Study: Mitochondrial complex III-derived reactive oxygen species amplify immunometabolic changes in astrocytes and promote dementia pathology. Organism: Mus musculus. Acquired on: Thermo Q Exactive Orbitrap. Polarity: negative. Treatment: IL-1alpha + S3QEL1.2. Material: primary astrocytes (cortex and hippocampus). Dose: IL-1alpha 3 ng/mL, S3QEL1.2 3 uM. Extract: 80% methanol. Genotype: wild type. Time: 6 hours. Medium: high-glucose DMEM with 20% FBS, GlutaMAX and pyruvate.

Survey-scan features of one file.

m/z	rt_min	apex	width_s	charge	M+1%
324.909	14.44	2.4e5	15	-	-
700.881	14.44	1.4e5	18	1	21
342.920	14.44	7.3e4	14	-	-
722.861	14.44	6.9e4	14	-	-
273.002	14.44	6.7e4	11	-	-
269.950	14.44	5.8e4	19	-	-
187.025	14.44	5.5e4	11	-	-
370.969	14.44	5.4e4	17	-	-
194.855	14.44	5.3e4	14	-	-
166.051	14.44	5.3e4	227	-	-
414.838	14.44	5.0e4	13	-	-
264.954	14.44	4.2e4	16	-	-
344.878	14.44	3.8e4	13	-	-
178.951	14.44	3.5e4	17	-	-
966.928	14.44	3.4e4	9	-	-
134.895	14.46	3.0e5	76	-	-
580.928	14.46	1.6e5	11	-	-
136.892	14.46	9.7e4	72	-	-
196.920	14.46	6.8e4	17	-	-
79.957	14.46	4.4e4	13	-	-
372.984	14.46	4.1e4	20	-	-
386.095	14.46	4.1e4	10	-	-
217.909	14.46	3.6e4	13	-	-
135.895	14.46	3.6e4	79	-	-
178.913	14.46	3.6e4	13	-	-
114.936	14.46	3.5e4	11	-	-
314.877	14.48	2.8e5	10	-	-
336.859	14.48	2.7e5	13	-	-
602.910	14.48	2.6e5	13	1	16
97.959	14.48	1.5e5	17	-	-
118.942	14.48	1.2e5	19	-	-
232.883	14.48	1.2e5	15	-	-
276.842	14.48	1.1e5	13	-	-
259.839	14.48	7.1e4	10	-	-
391.021	14.48	5.6e4	161	-	-
456.807	14.48	5.4e4	9	-	-
218.914	14.48	3.9e4	19	-	-
138.056	14.48	3.5e4	228	-	-
330.851	14.48	3.4e4	8	-	-
434.835	14.48	3.2e4	13	-	-
197.922	14.48	3.1e4	15	-	-
176.917	14.50	3.9e5	13	-	-
156.912	14.50	1.0e5	14	-	-
314.886	14.50	8.8e4	18	-	-
198.927	14.50	6.9e4	15	-	-
197.885	14.50	5.2e4	15	-	-
292.895	14.50	4.8e4	10	-	-
316.872	14.50	4.8e4	10	-	-
338.854	14.50	4.1e4	11	-	-
352.833	14.50	3.1e4	11	-	-
196.885	14.53	3.5e5	17	-	-
218.905	14.53	1.7e5	15	-	-
254.894	14.53	8.7e4	13	-	-
178.963	14.53	6.6e4	18	-	-
412.851	14.53	4.9e4	11	-	-
121.040	14.53	3.5e4	27	-	-
253.093	14.53	3.2e4	254	-	-
368.968	14.55	5.3e4	15	-	-
404.043	14.55	4.5e4	31	-	-
294.862	14.55	3.5e4	19	-	-
579.945	14.57	1.2e5	9	-	-
336.868	14.57	9.6e4	22	-	-
218.944	14.57	7.0e4	12	-	-
298.954	14.57	4.5e4	9	-	-
236.893	14.57	4.4e4	19	-	-
238.891	14.57	3.6e4	15	-	-
163.040	14.57	3.4e4	65	-	-
312.894	14.57	3.2e4	17	-	-
144.038	14.57	2.9e4	146	-	-
272.914	14.59	1.4e5	13	-	-
94.981	14.59	9.6e4	295	-	-
232.893	14.59	3.0e4	13	-	-
128.040	14.59	3.0e4	40	-	-
216.919	14.61	4.2e5	28	-	-
254.904	14.61	3.7e5	18	-	-
314.896	14.61	2.1e5	14	-	-
252.915	14.61	1.1e5	15	-	-
175.937	14.61	5.2e4	20	-	-
699.897	14.61	5.1e4	19	-	-
238.901	14.61	4.7e4	29	-	-
352.958	14.61	4.1e4	9	-	-
412.860	14.61	3.9e4	12	-	-
256.900	14.61	3.7e4	13	-	-
332.881	14.61	3.4e4	9	-	-
563.968	14.63	2.0e5	17	1	21
270.925	14.63	8.9e4	12	-	-
274.872	14.63	8.2e4	13	-	-
283.956	14.63	3.1e4	23	-	-
292.914	14.63	3.1e4	12	-	-
402.011	14.65	2.9e5	18	1	11
200.986	14.65	2.0e5	14	-	-
251.470	14.65	1.8e5	17	2	18
282.479	14.65	9.9e4	17	-	-
336.878	14.65	7.9e4	14	-	-
254.991	14.65	4.9e4	13	-	-
623.904	14.65	4.0e4	12	-	-
116.929	14.68	3.2e5	78	-	-
601.933	14.68	9.5e4	17	-	-
300.458	14.68	9.3e4	15	-	-
503.959	14.68	8.9e4	15	-	-
129.030	14.68	5.0e4	288	-	-
721.887	14.68	3.3e4	10	-	-
585.949	14.68	3.0e4	13	-	-
359.002	14.70	1.4e5	13	1	16
290.968	14.72	1.1e5	17	-	-
699.906	14.72	5.0e4	10	-	-
363.035	14.72	4.3e4	14	-	-
677.925	14.72	2.9e4	15	-	-
191.005	14.74	7.8e4	25	-	-
377.013	14.74	7.5e4	19	-	-
191.013	14.76	4.2e5	23	1	9
296.982	14.76	9.1e4	14	-	-
293.997	14.78	1.3e5	23	-	-
312.942	14.78	8.9e4	23	-	-
184.954	14.78	8.6e4	19	-	-
290.945	14.78	7.5e4	17	-	-
332.960	14.78	5.5e4	18	-	-
128.030	14.78	4.0e4	181	-	-
372.970	14.80	1.3e5	36	-	-
112.015	14.80	1.0e5	177	-	-
213.002	14.80	9.3e4	18	-	-
154.087	14.80	7.4e4	293	-	-
330.953	14.80	7.4e4	23	-	-
312.955	14.80	4.2e4	21	-	-
430.937	14.80	4.1e4	19	-	-
406.992	14.80	2.9e4	8	-	-
127.015	14.83	3.7e5	256	-	-
273.010	14.83	3.4e5	17	1	15
310.978	14.83	2.3e5	17	1	8
168.999	14.83	1.1e5	17	-	-
217.016	14.83	5.4e4	21	-	-
371.974	14.83	4.5e4	32	-	-
430.924	14.83	4.0e4	18	-	-
374.959	14.83	3.6e4	17	-	-
288.996	14.83	3.0e4	13	-	-
191.029	14.85	3.4e5	27	-	-
191.008	14.85	1.6e5	22	-	-
408.955	14.85	1.2e5	16	-	-
310.967	14.85	8.4e4	19	-	-
405.028	14.85	4.2e4	16	-	-
128.040	14.85	3.0e4	51	-	-
268.997	14.87	1.1e5	17	-	-
190.952	14.87	6.1e4	13	-	-
127.004	14.87	5.2e4	176	-	-
332.948	14.87	3.2e4	23	-	-
85.029	14.89	2.9e5	21	-	-
190.949	14.89	8.3e4	8	-	-
217.003	14.89	4.7e4	38	-	-
408.943	14.89	4.5e4	17	-	-
412.869	14.96	1.1e5	60	-	-
225.999	14.96	6.7e4	21	-	-
330.879	14.96	4.0e4	73	-	-
121.041	14.96	3.2e4	47	-	-
368.999	14.98	7.3e4	30	-	-
176.035	14.98	3.1e4	234	-	-
88.012	14.98	3.0e4	166	-	-
159.114	15.00	4.4e5	25	1	8
412.882	15.00	1.8e5	43	-	-
454.838	15.00	4.9e4	72	-	-
414.859	15.00	4.9e4	46	-	-
123.902	15.00	2.9e4	102	-	-
260.964	15.02	3.5e4	52	-	-
314.905	15.04	4.4e5	80	-	-
198.918	15.04	2.0e5	86	-	-
279.073	15.04	3.3e4	20	-	-
196.950	15.06	4.2e4	71	-	-
175.025	15.09	8.5e4	14	-	-
205.035	15.09	7.5e4	16	-	-
476.821	15.09	3.8e4	39	-	-
298.931	15.11	1.4e5	48	-	-
434.864	15.11	1.2e5	37	-	-
410.880	15.11	1.0e5	82	-	-
356.862	15.11	7.7e4	71	-	-
456.832	15.11	3.3e4	76	-	-
256.950	15.11	3.0e4	53	-	-
304.061	15.11	2.9e4	16	-	-
292.923	15.13	2.4e5	70	-	-
336.887	15.13	2.1e5	78	-	-
434.851	15.13	8.6e4	52	-	-
276.937	15.13	5.8e4	57	-	-
276.895	15.15	7.5e4	82	-	-
532.842	15.15	4.3e4	35	-	-
396.854	15.15	4.2e4	75	-	-
358.869	15.15	4.0e4	35	-	-
280.909	15.15	4.0e4	65	-	-
338.049	15.15	3.7e4	24	-	-
135.020	15.15	3.0e4	241	-	-
422.087	15.17	4.2e5	14	1	15
244.997	15.17	1.3e5	16	-	-
456.847	15.17	5.5e4	72	-	-
530.948	15.17	3.2e4	17	-	-
320.913	15.17	2.9e4	40	-	-
432.971	15.20	1.8e5	16	-	-
215.981	15.20	6.8e4	17	-	-
181.947	15.20	4.6e4	33	-	-
173.082	15.20	4.0e4	260	-	-
238.981	15.22	5.8e4	60	-	-
304.188	15.22	4.9e4	25	-	-
304.079	15.22	3.9e4	12	-	-
294.906	15.22	3.1e4	80	-	-
